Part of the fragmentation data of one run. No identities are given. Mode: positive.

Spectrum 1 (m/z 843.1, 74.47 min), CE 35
mz,intensity
843.0,23
825.5,18
824.6,32
819.7,83
806.5,18
799.1,53
796.8,49
790.0,26
782.8,42
771.6,25
756.3,17
681.3,25
665.7,33
663.7,31
662.4,100
613.8,72
602.3,35
525.9,33
522.7,44
455.1,29
389.1,15
360.1,49

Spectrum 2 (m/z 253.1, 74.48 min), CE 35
mz,intensity
253.1,36
240.1,4
239.1,30
238.2,3
236.0,100
226.1,19
225.1,3
224.1,4
218.1,32
211.0,3
210.1,4
209.4,3
208.1,6
206.0,79
198.0,10
197.1,3
195.1,3
194.1,5
190.2,4
188.0,6
186.1,6
182.0,4
180.1,9
176.0,8
172.0,4
170.1,4
167.0,5
164.0,2
153.0,4
151.9,96
151.0,98
146.0,4
130.0,15
128.9,9
122.0,4
105.0,4

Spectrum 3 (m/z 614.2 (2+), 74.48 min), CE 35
mz,intensity
1019.8,10
632.6,13
597.3,49
596.2,100
595.1,25
586.2,9
584.8,12
578.5,18
568.4,9
565.4,22
559.8,14
559.1,11
555.7,17
550.1,12
540.7,15
536.2,8
535.5,10
523.3,9
522.4,18
521.1,10
506.3,27
494.1,9
489.3,8
484.0,29
455.3,9
415.2,32
397.1,16
381.0,22
351.0,9
349.3,8
331.5,11
315.2,10
309.0,16
305.5,14
265.3,10
235.9,21

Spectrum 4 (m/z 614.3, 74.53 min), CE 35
mz,intensity
603.5,56
597.4,75
596.4,46
587.5,16
583.6,23
568.2,29
555.0,36
540.4,19
523.3,41
509.8,100
493.7,37
482.6,16
476.9,16
473.6,16
462.4,32
455.3,20
454.3,37
452.3,19
450.5,50
447.7,19
412.5,60
407.4,18
389.9,23
364.3,19
363.3,37
353.0,17
349.4,46
342.4,19
332.2,19
329.4,26
323.5,32
307.7,35
305.4,16
295.2,32
271.1,17
265.2,15

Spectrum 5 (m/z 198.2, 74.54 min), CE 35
mz,intensity
181.1,8
180.0,45
170.0,9
163.1,18
156.1,14
152.0,11
142.0,14
139.1,10
138.0,8
135.1,9
128.0,25
124.9,25
124.0,6
123.0,7
120.9,62
113.9,31
110.9,38
110.1,10
109.0,6
106.9,61
99.9,32
99.0,5
96.9,100
96.0,8
94.9,64
92.9,45
90.8,6
85.9,25
84.9,10
82.9,99
80.9,57
78.9,26
71.8,21
70.9,16
68.9,59
66.9,14

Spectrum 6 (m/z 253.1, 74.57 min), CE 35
mz,intensity
238.9,18
236.1,100
227.0,3
226.1,11
218.1,26
211.0,2
208.2,5
206.0,80
198.2,4
195.0,2
194.1,3
180.0,2
176.0,12
168.1,5
151.9,42
151.0,49
145.9,5
143.9,2
129.9,6
129.0,4
109.9,3
104.9,2
104.0,3

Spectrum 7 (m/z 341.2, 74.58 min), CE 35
mz,intensity
325.2,100
307.2,4

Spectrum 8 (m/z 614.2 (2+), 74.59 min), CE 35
mz,intensity
1014.3,33
729.5,9
597.3,28
596.1,100
595.2,44
581.9,34
573.0,16
569.4,23
567.8,9
525.6,18
494.4,16
487.8,14
470.4,13
464.2,16
460.1,11
455.6,10
442.2,10
435.3,11
397.0,21
396.3,14
395.2,8
384.3,15
381.2,24
361.6,12
349.4,13
323.2,10
318.3,15
310.4,11
309.2,19
308.5,10
307.2,19
269.8,17
262.8,14
225.9,14
219.2,10
182.1,14

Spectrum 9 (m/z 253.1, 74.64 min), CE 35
mz,intensity
253.0,20
238.9,17
236.0,100
227.1,2
226.1,11
218.0,23
212.1,4
211.1,4
208.1,4
206.0,63
200.1,2
188.1,4
180.2,3
176.1,5
172.1,3
170.1,3
168.0,2
164.1,2
154.1,3
153.0,6
152.0,57
150.9,58
145.9,5
130.0,8
129.0,4
104.0,3

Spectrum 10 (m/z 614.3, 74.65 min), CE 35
mz,intensity
597.3,29
596.4,26
595.7,100
581.4,19
575.9,12
572.9,36
570.4,40
568.4,25
552.2,26
547.3,15
540.7,12
493.4,17
486.2,25
482.3,13
479.4,10
470.6,19
465.3,15
455.1,23
445.6,11
439.3,22
433.9,27
430.6,13
416.2,12
411.2,30
390.6,19
385.3,22
355.7,15
343.4,28
342.7,12
335.4,18
307.3,31
301.0,19
281.3,17
270.0,17
249.2,13
237.3,13

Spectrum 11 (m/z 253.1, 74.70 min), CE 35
mz,intensity
253.2,30
239.0,21
236.0,100
226.1,25
224.0,3
218.1,31
208.1,8
206.0,58
198.0,9
194.1,4
190.1,3
188.0,6
186.1,4
185.3,3
183.0,3
180.1,9
179.3,6
176.1,10
170.2,2
169.2,2
167.9,3
166.9,2
164.0,5
162.1,4
152.9,5
151.9,66
150.9,75
148.0,2
146.0,4
130.0,5

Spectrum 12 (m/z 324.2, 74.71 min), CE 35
mz,intensity
268.1,100
212.1,4

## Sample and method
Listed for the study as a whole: Daucus carota, Capsicum annuum, Malus pumila, Brassica oleracea var. italica
Mass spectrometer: LTQ-FT (Thermo Fisher Scientific)
This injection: organism: Capsicum annuum; tissue: fruit; isolate: KDRI2022_SE62_KP009
Dataset: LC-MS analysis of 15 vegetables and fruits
